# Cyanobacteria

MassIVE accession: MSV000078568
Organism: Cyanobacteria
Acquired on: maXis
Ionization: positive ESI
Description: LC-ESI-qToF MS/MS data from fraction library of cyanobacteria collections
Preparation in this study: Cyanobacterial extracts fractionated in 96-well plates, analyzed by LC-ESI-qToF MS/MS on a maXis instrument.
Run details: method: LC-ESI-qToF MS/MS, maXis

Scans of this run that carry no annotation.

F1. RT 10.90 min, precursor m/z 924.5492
#mz | int
525.2142 | 69
526.2121 | 53
543.2219 | 50
544.2213 | 32
555.1863 | 48
587.2136 | 100
588.2127 | 50
646.2242 | 35
922.0099 | 52
923.0051 | 39

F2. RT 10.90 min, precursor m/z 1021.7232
#mz | int
48.9259 | 67
166.9991 | 72
173.0948 | 100
192.0928 | 69
243.0995 | 65
301.0316 | 75
641.3651 | 84
735.3251 | 82
770.3433 | 83
1009.5728 | 75

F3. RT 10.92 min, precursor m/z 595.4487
#mz | int
312.2607 | 100
317.2102 | 87
432.6843 | 49
558.7960 | 51
573.4823 | 49
574.4784 | 88
575.4932 | 65
592.4949 | 74
593.4368 | 50
593.4955 | 54

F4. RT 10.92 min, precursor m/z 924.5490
#mz | int
525.2097 | 100
526.2150 | 35
527.2140 | 36
543.2227 | 51
544.2239 | 30
555.1868 | 47
587.2132 | 54
588.2134 | 46
646.2239 | 48
922.0110 | 51

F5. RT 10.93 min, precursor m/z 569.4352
#mz | int
119.0824 | 64
137.0948 | 39
145.1058 | 40
147.1141 | 39
157.0973 | 32
159.1201 | 43
241.1888 | 31
247.1062 | 30
315.1923 | 100
498.2410 | 28

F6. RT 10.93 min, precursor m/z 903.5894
#mz | int
537.2463 | 48
538.2538 | 65
565.2458 | 100
601.2301 | 46
607.2592 | 47
625.2641 | 91
626.2625 | 33
628.2312 | 63
629.2293 | 70
885.5447 | 30

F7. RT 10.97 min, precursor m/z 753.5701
#mz | int
311.2555 | 9
313.2682 | 9
497.1457 | 8
499.1576 | 10
573.4952 | 8
693.3532 | 10
709.3785 | 95
710.3796 | 57
711.3771 | 100
712.3745 | 46

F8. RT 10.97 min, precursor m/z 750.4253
#mz | int
497.1371 | 8
653.3078 | 6
693.3395 | 6
709.3795 | 100
710.3828 | 59
711.3792 | 54
712.3797 | 19
713.3832 | 11
747.4988 | 22
748.5057 | 6

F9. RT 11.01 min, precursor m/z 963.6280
#mz | int
338.2012 | 50
339.2231 | 52
395.2717 | 50
643.2620 | 50
683.3583 | 100
684.3571 | 52
801.5447 | 52
946.7223 | 57
959.5671 | 70
959.6682 | 51

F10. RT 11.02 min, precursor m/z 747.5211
#mz | int
151.1190 | 8
229.0207 | 9
709.3806 | 100
709.5711 | 8
710.3766 | 32
711.3820 | 33
744.3947 | 17
744.8206 | 10
744.8592 | 8
745.3981 | 9

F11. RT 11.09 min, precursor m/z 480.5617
#mz | int
152.0698 | 62
206.0490 | 75
207.0271 | 61
228.2625 | 64
234.2273 | 59
277.1132 | 100
425.7541 | 75
435.3881 | 67
441.3056 | 61
478.5245 | 69

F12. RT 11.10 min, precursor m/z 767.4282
#mz | int
309.1667 | 27
311.2538 | 44
493.2740 | 40
495.2923 | 100
496.2971 | 22
517.2777 | 53
764.5285 | 63
765.0289 | 26
765.3914 | 25
765.5278 | 78

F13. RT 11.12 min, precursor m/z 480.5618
#mz | int
188.0491 | 75
256.3069 | 68
275.2018 | 68
397.2331 | 74
399.2705 | 74
427.7729 | 81
441.2942 | 83
448.0994 | 100
477.4257 | 68
478.2784 | 74

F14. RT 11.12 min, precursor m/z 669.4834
#mz | int
137.0298 | 47
283.2694 | 49
311.2920 | 47
357.1772 | 47
390.1570 | 49
455.3364 | 70
621.4391 | 64
666.3669 | 84
666.4505 | 100
667.4637 | 72

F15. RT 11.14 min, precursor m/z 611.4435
#mz | int
135.1171 | 28
149.0616 | 28
299.0554 | 28
299.1999 | 35
317.2073 | 100
318.2078 | 59
525.4253 | 31
574.3965 | 31
606.3661 | 41
608.5328 | 37

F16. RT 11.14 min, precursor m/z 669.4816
#mz | int
255.1201 | 46
411.2454 | 59
475.3151 | 39
645.1171 | 46
653.4335 | 40
665.4585 | 51
667.0239 | 46
667.3973 | 100
667.5012 | 62
667.6216 | 62

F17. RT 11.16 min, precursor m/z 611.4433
#mz | int
127.1418 | 30
137.0946 | 37
295.2030 | 30
317.2089 | 100
357.3656 | 36
505.5497 | 33
514.3716 | 31
608.7600 | 34
609.4127 | 46
609.4791 | 39

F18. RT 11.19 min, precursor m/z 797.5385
#mz | int
337.2745 | 28
518.2885 | 39
519.2850 | 31
520.1776 | 33
521.1628 | 29
521.3073 | 41
793.5458 | 54
794.5453 | 100
795.4261 | 29
795.5535 | 64

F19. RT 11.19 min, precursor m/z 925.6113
#mz | int
555.1823 | 21
589.2277 | 27
649.2518 | 21
657.3376 | 27
763.5366 | 22
859.4638 | 28
861.4715 | 26
862.4833 | 23
922.0126 | 100
923.0147 | 34

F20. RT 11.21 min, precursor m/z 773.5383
#mz | int
227.1243 | 30
493.2746 | 100
494.2760 | 24
495.2904 | 51
519.2935 | 24
521.3073 | 52
591.4961 | 41
770.5873 | 30
771.4973 | 92
771.5597 | 67

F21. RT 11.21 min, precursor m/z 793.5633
#mz | int
313.2720 | 46
470.1232 | 54
497.3069 | 66
517.2800 | 100
518.2684 | 48
520.1658 | 66
521.3088 | 97
539.1741 | 56
791.5177 | 68
791.5392 | 64

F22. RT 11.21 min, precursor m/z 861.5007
#mz | int
319.2225 | 31
583.2466 | 100
585.2492 | 41
605.2397 | 96
794.5316 | 58
797.5115 | 48
859.4534 | 50
859.5275 | 32
859.6006 | 34
859.6158 | 41

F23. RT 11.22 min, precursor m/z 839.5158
#mz | int
313.2716 | 17
375.2473 | 17
613.4792 | 30
707.4256 | 15
755.5402 | 27
773.5151 | 100
774.5201 | 73
836.4606 | 19
837.4767 | 16
837.5672 | 25

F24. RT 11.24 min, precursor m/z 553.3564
#mz | int
111.1162 | 10
441.2180 | 15
442.2165 | 14
497.2784 | 100
498.2869 | 35
550.5929 | 13
550.6379 | 12
551.3573 | 20
551.4279 | 19
551.6420 | 18

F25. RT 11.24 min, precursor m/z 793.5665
#mz | int
351.1598 | 38
497.3081 | 100
498.3048 | 73
502.1664 | 38
513.2109 | 40
519.2996 | 43
520.1743 | 52
521.1802 | 47
537.3021 | 70
791.5205 | 59

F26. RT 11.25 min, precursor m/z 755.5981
#mz | int
285.1915 | 6
337.2676 | 5
413.2634 | 7
572.4833 | 5
710.3797 | 30
711.3807 | 100
712.3789 | 53
713.3870 | 27
752.3949 | 5
753.5640 | 5

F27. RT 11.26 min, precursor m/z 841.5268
#mz | int
493.2735 | 17
521.3038 | 9
613.4813 | 16
614.4755 | 7
755.5382 | 12
773.5175 | 100
774.5218 | 61
775.5188 | 16
795.5026 | 7
839.4972 | 29

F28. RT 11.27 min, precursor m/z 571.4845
#mz | int
136.8970 | 88
183.1176 | 42
194.1591 | 36
246.1471 | 35
307.1171 | 36
317.2054 | 100
476.4030 | 37
562.3685 | 39
569.3181 | 65
569.4496 | 64

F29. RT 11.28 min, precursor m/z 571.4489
#mz | int
175.1592 | 12
212.9331 | 11
254.2876 | 11
299.2008 | 12
316.9813 | 11
317.2070 | 100
318.2126 | 36
501.1867 | 12
569.3196 | 23
569.4247 | 21

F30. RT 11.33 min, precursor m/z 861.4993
#mz | int
323.2015 | 20
329.0258 | 22
503.3098 | 21
583.2517 | 100
584.2552 | 21
585.2628 | 30
605.2385 | 82
606.2375 | 42
859.4630 | 29
859.6122 | 22
